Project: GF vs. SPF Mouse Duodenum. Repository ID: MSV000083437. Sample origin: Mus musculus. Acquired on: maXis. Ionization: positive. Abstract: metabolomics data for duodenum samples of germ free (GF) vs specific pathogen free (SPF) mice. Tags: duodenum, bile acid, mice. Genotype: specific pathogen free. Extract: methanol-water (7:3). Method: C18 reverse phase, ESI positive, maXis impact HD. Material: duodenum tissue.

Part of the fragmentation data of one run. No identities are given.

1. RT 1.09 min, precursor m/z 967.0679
      peak_mz    I(rel) [%]
      156.081             8
      191.044             9
      210.048             8
      227.083            12
      262.049             8
      311.128             8
      311.166             9
      365.264             7
      390.234             8
      426.199            10
      440.128             8
      464.447            13
      504.477            12
      525.816             8
      667.083             7
      667.622             9
      678.576             7
      736.882             7
      742.110             7
      762.034             7
      861.855             7
      870.835             7
      900.824             9
      922.007           100
      922.108            13
      922.161             9
      923.006            17
      923.072            13

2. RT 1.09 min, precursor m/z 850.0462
      peak_mz    I(rel) [%]
      156.046            10
      160.034            11
      239.094             8
      240.097            12
      251.112            12
      347.125             9
      480.908            13
      513.081            10
      519.998            11
      542.183            10
      566.784            14
      568.901            10
      572.948            11
      581.032            10
      593.590            14
      613.958            10
      627.139            11
      628.928            11
      647.023             9
      680.929             9
      680.986            13
      693.990            14
      702.062            10
      759.802             9
      779.812             9
      808.000           100
      809.004            15
      809.996            11

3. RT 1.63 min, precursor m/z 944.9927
      peak_mz    I(rel) [%]
       96.924            61
      174.032            85
      268.123            89
      318.183            70
      349.100            79
      397.053            51
      474.123            56
      534.255            63
      558.100            69
      573.881            45
      582.206            65
      612.083            44
      693.132            68
      709.980            59
      711.045            72
      732.002            55
      736.737            83
      739.691            45
      756.027            45
      777.887            44
      812.884            34
      842.726            45
      858.123            61
      873.853            34
      921.531            45
      944.983           100

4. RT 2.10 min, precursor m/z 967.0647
      peak_mz    I(rel) [%]
      219.118            13
      227.077             9
      347.993            16
      437.451            17
      543.039             6
      556.748             7
      561.364             8
      567.806             9
      568.711             9
      606.641             7
      607.223             9
      668.084            12
      686.131             8
      726.108             9
      740.913             9
      777.897             7
      780.839            13
      808.921            10
      837.977            11
      841.024             6
      846.677             9
      922.015           100
      922.103            10
      922.188             7
      923.007            29
      923.150            11
      924.023             7
      925.021             9

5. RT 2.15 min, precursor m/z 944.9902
      peak_mz    I(rel) [%]
      132.989            83
      177.024            93
      211.069            51
      227.081            58
      280.086            45
      440.710            28
      445.101            48
      504.044            34
      584.780            69
      605.658            59
      612.506            85
      690.910            56
      699.032            66
      724.867            42
      756.547            34
      757.274            41
      760.165            48
      850.106            66
      887.160            59
      916.716            90
      919.632            51
      944.997           100

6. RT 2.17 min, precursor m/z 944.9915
      peak_mz    I(rel) [%]
      249.060            38
      258.969            34
      349.233            21
      400.117            14
      560.667            14
      562.905            23
      574.824            21
      582.907            24
      601.463            26
      659.792            24
      672.789            16
      713.910            24
      714.495            27
      732.497            21
      752.342            26
      763.946            17
      764.951            25
      775.538            23
      794.009            27
      846.251            25
      853.041            20
      905.245            14
      943.066            13
      943.218            23
      944.993           100

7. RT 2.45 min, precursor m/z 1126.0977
      peak_mz    I(rel) [%]
       47.975             7
       54.993             5
       55.024             6
       79.061             5
      118.065             5
      141.170             7
      143.061             8
      144.083             7
      145.089             5
      146.065             5
      159.093             5
      188.073            44
      189.079             6
      205.099           100
      205.145             6
      206.101            30
      226.994             5
      349.114             6
      397.168             6
      483.204             5
      737.719             4
      864.335             6
      879.980             6
      897.372             5
      922.011            50
      924.008             5
      943.999             9
      947.380             6

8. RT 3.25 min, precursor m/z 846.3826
      peak_mz    I(rel) [%]
       84.087            26
       86.100            34
      164.065            24
      244.092            30
      245.078            64
      246.083            38
      295.232            25
      315.132            25
      343.161            40
      370.135            23
      415.300            25
      428.211            31
      458.190            25
      460.192            32
      464.216            33
      527.283            36
      538.221            23
      559.226            28
      587.219            48
      640.237            31
      658.265           100
      674.130            25
      753.335            30
      771.346            34
      772.358            25
      783.362            27
      808.014            80
      846.385            59

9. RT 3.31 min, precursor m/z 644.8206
      peak_mz    I(rel) [%]
       86.103            31
      165.082            28
      169.094            30
      197.093            48
      201.124            27
      211.144            27
      214.119           100
      215.143            32
      229.114            35
      229.154            54
      232.139            70
      285.159            70
      301.094            27
      316.121            37
      344.143            41
      400.184            47
      401.201            29
      415.183            32
      416.269            45
      511.216            28
      512.196            39
      529.227            52
      545.300            30
      602.322            32
      603.304            28
      628.287            30
      628.329            44
      629.287            33

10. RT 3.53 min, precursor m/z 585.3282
      peak_mz    I(rel) [%]
       86.102            44
      129.106            26
      141.103            19
      169.102            19
      171.112            17
      185.165            23
      186.087            23
      187.109            17
      213.051            18
      213.163            23
      229.121            17
      229.156            27
      230.077           100
      230.153            26
      272.161            24
      299.169            21
      300.191            30
      315.166            34
      343.162            32
      344.145            16
      358.198            17
      360.195            21
      376.169            18
      410.272            16
      414.250            35
      457.241            25
      529.328            25
      530.327            21

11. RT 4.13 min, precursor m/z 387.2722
      peak_mz    I(rel) [%]
       86.103            17
       91.060             7
       98.980             6
      110.098             7
      120.082             8
      123.050             7
      140.112             6
      149.027            11
      159.093            14
      165.098             7
      177.999             7
      178.124            35
      178.160             9
      179.080             9
      181.093             7
      199.184             8
      204.084             7
      205.025             8
      205.132           100
      206.133            25
      212.139             7
      228.076             8
      237.122             8
      255.068             7
      257.142             6
      308.113             8
      324.107             7
      335.169             8

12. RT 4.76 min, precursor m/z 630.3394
      peak_mz    I(rel) [%]
      104.054            15
      133.089            14
      155.084            23
      171.118            23
      185.167           100
      186.169            15
      201.104            16
      202.112            19
      213.163            28
      218.150            26
      279.138            17
      299.152            17
      300.153            15
      317.220            14
      398.222            28
      403.452            18
      407.723            18
      431.229            15
      441.298            15
      444.248            23
      445.243            15
      445.739            15
      446.251            15
      487.265            32
      538.268            20
      547.347            20
      561.253            17
      577.285            18

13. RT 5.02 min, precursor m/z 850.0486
      peak_mz    I(rel) [%]
      120.089            16
      129.102            16
      160.022            17
      199.078            13
      209.150            14
      227.111            13
      230.227            15
      231.100            14
      231.157            14
      240.131            13
      264.146            16
      277.106            13
      287.159            18
      353.233            16
      358.187            14
      363.159            15
      365.176            14
      378.225            15
      441.050            16
      484.235            18
      488.215            14
      515.321            14
      524.236            14
      594.307            14
      684.284            13
      790.344            14
      808.003           100
      809.066            22

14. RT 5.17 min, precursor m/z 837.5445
      peak_mz    I(rel) [%]
      120.087             9
      157.141             8
      186.125             6
      187.127             6
      206.065             7
      244.093             7
      316.155             7
      342.203             8
      354.266             8
      354.311             8
      369.195             6
      373.270             8
      390.278            11
      398.318             7
      429.212             6
      429.260           100
      430.263            34
      431.210             7
      431.274            83
      431.344             6
      432.279            43
      447.266            24
      511.300             7
      554.223             6
      574.276             7
      593.280             6
      599.188             6
      835.519             9

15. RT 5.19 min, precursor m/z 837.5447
      peak_mz    I(rel) [%]
      159.093             8
      162.088             6
      165.049             5
      170.141             7
      261.091             5
      266.813             5
      330.165             5
      343.203             5
      353.255             6
      371.256             6
      373.268            11
      403.372             6
      407.271             5
      427.234             5
      428.179             6
      428.805             7
      429.261            83
      430.262            26
      430.331             6
      431.183             8
      431.276           100
      432.279            30
      447.274            24
      448.272             5
      449.281             5
      476.225             5
      810.426             5
      836.022             5

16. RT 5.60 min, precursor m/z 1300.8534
      peak_mz    I(rel) [%]
      249.103             9
      431.275            17
      432.285             9
      433.312             9
      483.352             8
      484.293            15
      484.446            11
      489.236            17
      489.310            11
      563.028             9
      795.281             9
      817.589            19
      818.592            13
      839.566           100
      839.687             9
      840.566            87
      840.633            17
      841.567            25
      842.568             9
      861.539            18
      861.679             9
      892.553            21
      893.569            14
      897.521            68
      898.524            22
     1232.044             9
     1297.309            10
     1298.376             9

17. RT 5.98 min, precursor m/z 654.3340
      peak_mz    I(rel) [%]
      121.104            21
      136.048            12
      136.937            11
      141.021            11
      149.108            12
      149.993            12
      176.121            12
      195.137            14
      209.081            15
      237.134            13
      245.219            13
      296.891            12
      309.227            12
      329.115            13
      351.861            12
      367.250            13
      380.087            12
      426.162            12
      437.193            13
      445.193            13
      461.052            14
      477.296           100
      478.297            25
      479.311            17
      483.894            15
      556.284            12
      622.771            14
      630.199            11

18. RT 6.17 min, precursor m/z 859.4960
      peak_mz    I(rel) [%]
      154.086             8
      159.115            20
      160.095             8
      188.132             9
      195.004            11
      197.156             8
      247.203            10
      329.184            10
      330.986             9
      371.272             8
      436.765            11
      437.194           100
      437.286            10
      438.199            28
      504.035            10
      513.104             8
      548.249             8
      562.151             8
      567.290            12
      569.058             8
      571.982            11
      585.256             9
      605.026            11
      719.215            10
      761.903            10
      801.307            12
      829.895             9
      834.477             9

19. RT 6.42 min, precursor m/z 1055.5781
      peak_mz    I(rel) [%]
      155.012            10
      219.106             8
      229.049             8
      234.987            10
      247.058            19
      249.188             8
      284.125             8
      309.010            23
      315.943             8
      337.276           100
      338.276            29
      383.045             8
      401.057            12
      431.212             8
      473.265            10
      491.245             8
      491.278            10
      496.340            10
      499.720             8
      509.290            11
      571.239            11
      621.562             9
      645.288            26
      646.278             9
      663.290            35
      664.294            34
      665.290            14
      813.207             8

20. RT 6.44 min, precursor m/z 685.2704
      peak_mz    I(rel) [%]
      107.091            16
      114.095            11
      163.084            12
      176.994            36
      179.159            11
      247.193            12
      256.962            29
      268.833            11
      269.039            77
      327.246            12
      330.995            30
      337.275            44
      338.275            13
      345.739            11
      349.005            50
      351.212            12
      367.238            11
      372.150            12
      423.038            28
      424.064            13
      439.219            18
      454.252            11
      475.817            11
      513.251            17
      531.275            17
      626.182            11
      667.256            21
      685.267           100

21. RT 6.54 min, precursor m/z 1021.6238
      peak_mz    I(rel) [%]
      104.113             7
      155.077             7
      184.075            64
      185.079            11
      244.202            10
      380.781             8
      465.081             7
      482.323            13
      494.316             7
      498.840             8
      504.299            15
      509.337             7
      520.335            94
      521.278             7
      521.339            56
      521.391             7
      522.412             7
      524.190             7
      542.318            28
      543.327             8
      544.338           100
      544.410            10
      544.460             7
      545.340            61
      546.348             8
      566.321            19
      567.327             7
      568.328            10

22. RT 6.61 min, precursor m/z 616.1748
      peak_mz    I(rel) [%]
      110.073             7
      152.076             9
      169.114            10
      184.080            13
      206.162             9
      220.034             9
      225.158             7
      226.159             7
      241.112             9
      246.153             8
      286.064             9
      307.032            10
      315.282             7
      331.177             9
      355.704             9
      365.139             8
      455.677             7
      459.086             7
      555.187             7
      557.160            52
      558.165            11
      559.158            22
      563.174             7
      579.040             9
      604.141            12
      613.057             9
      614.187            15
      616.176           100

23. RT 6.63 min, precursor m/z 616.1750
      peak_mz    I(rel) [%]
      105.113             7
      129.110             8
      167.037             8
      178.166             6
      181.021             8
      184.034             7
      184.078             7
      187.146             6
      209.087             7
      227.134             5
      234.053             7
      247.134             5
      313.272             6
      338.229             6
      421.342             7
      438.196             8
      484.257             6
      501.152             7
      537.292             6
      548.272             6
      557.166            34
      558.164            10
      560.149             7
      582.283             6
      583.343             7
      602.146             7
      614.189             8
      616.174           100

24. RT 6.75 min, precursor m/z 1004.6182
      peak_mz    I(rel) [%]
      104.108             4
      109.110             4
      184.075            48
      185.080             5
      198.055             4
      313.272             5
      338.279             5
      388.031             3
      473.268             3
      476.283             4
      478.327             4
      496.339           100
      496.407             5
      497.342            35
      498.281             8
      498.344             8
      499.277             3
      499.346             3
      531.262             3
      546.353             9
      547.357             7
      553.246            10
      554.250             5
      568.336             4
      570.367             5
      623.198             3
      646.238             4
      940.469             3

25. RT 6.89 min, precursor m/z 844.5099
      peak_mz    I(rel) [%]
       86.102             8
      104.111            26
      110.078             6
      117.097             6
      146.984             7
      184.075            12
      330.657             6
      360.878             6
      382.416             7
      392.251             6
      456.467             8
      459.247            11
      460.245            11
      485.264            13
      491.780             7
      498.348             6
      501.530             7
      502.194             6
      518.214             7
      518.319           100
      519.322            29
      519.754             8
      519.967             6
      520.332            15
      544.335            20
      545.341            10
      546.339             6
      621.230             6

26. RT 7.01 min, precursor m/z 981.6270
      peak_mz    I(rel) [%]
       86.100            11
      104.113            28
      176.002            12
      182.149            11
      371.234            15
      434.189            11
      438.296            15
      451.249            15
      467.270            11
      473.033            11
      485.259            13
      485.312            11
      496.337           100
      497.339            37
      502.294            56
      502.364            12
      510.352            12
      518.323            21
      522.351            30
      544.336            87
      544.425            11
      545.340            49
      546.337            21
      554.312            12
      566.599            11
      633.358            15
      680.338            17
      880.612            11

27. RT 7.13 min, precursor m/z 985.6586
      peak_mz    I(rel) [%]
      104.056            13
      104.111            43
      202.036            16
      292.305            13
      349.133            17
      379.282            15
      385.250            17
      420.771            12
      451.684            13
      471.293            18
      472.303            13
      473.278            18
      486.259            14
      497.350            14
      508.358            29
      509.411            14
      510.352            15
      511.347            13
      518.322            24
      522.353           100
      522.744            22
      523.352            43
      530.357            18
      532.330            30
      544.338            12
      590.297            13
      712.232            14
      818.510            13

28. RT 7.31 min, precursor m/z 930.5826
      peak_mz    I(rel) [%]
      123.166             5
      173.025             4
      179.130             5
      182.128             5
      198.060             4
      201.164             4
      267.281             4
      278.866             5
      292.802             4
      337.272             4
      341.305           100
      342.306            33
      342.387             5
      343.309            12
      368.218             5
      417.233             4
      471.249             4
      479.227             4
      482.323            34
      483.318            20
      484.331             4
      495.233             5
      561.180             4
      579.284             4
      685.293             4
      804.473             4
      874.458             4
      926.038             4

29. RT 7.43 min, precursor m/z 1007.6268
      peak_mz    I(rel) [%]
      184.076             6
      216.064             4
      341.305            24
      342.308             8
      421.270             7
      464.311            13
      465.318             5
      482.323           100
      483.325            21
      485.327             4
      504.300             5
      524.371            52
      525.372            11
      526.299            10
      527.286             5

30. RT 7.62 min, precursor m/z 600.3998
      peak_mz    I(rel) [%]
      104.112            25
      116.065            13
      125.003            20
      125.100            12
      147.088            16
      149.026            13
      149.096            12
      157.859            14
      164.939            20
      164.970            14
      176.126            12
      184.075           100
      185.074            13
      276.127            13
      307.189            13
      326.315            12
      328.228            13
      337.231            13
      340.228            12
      362.886            12
      379.266            13
      416.244            12
      447.246            12
      487.284            13
      553.250            13
      582.393            13
      582.714            12
      600.402            14
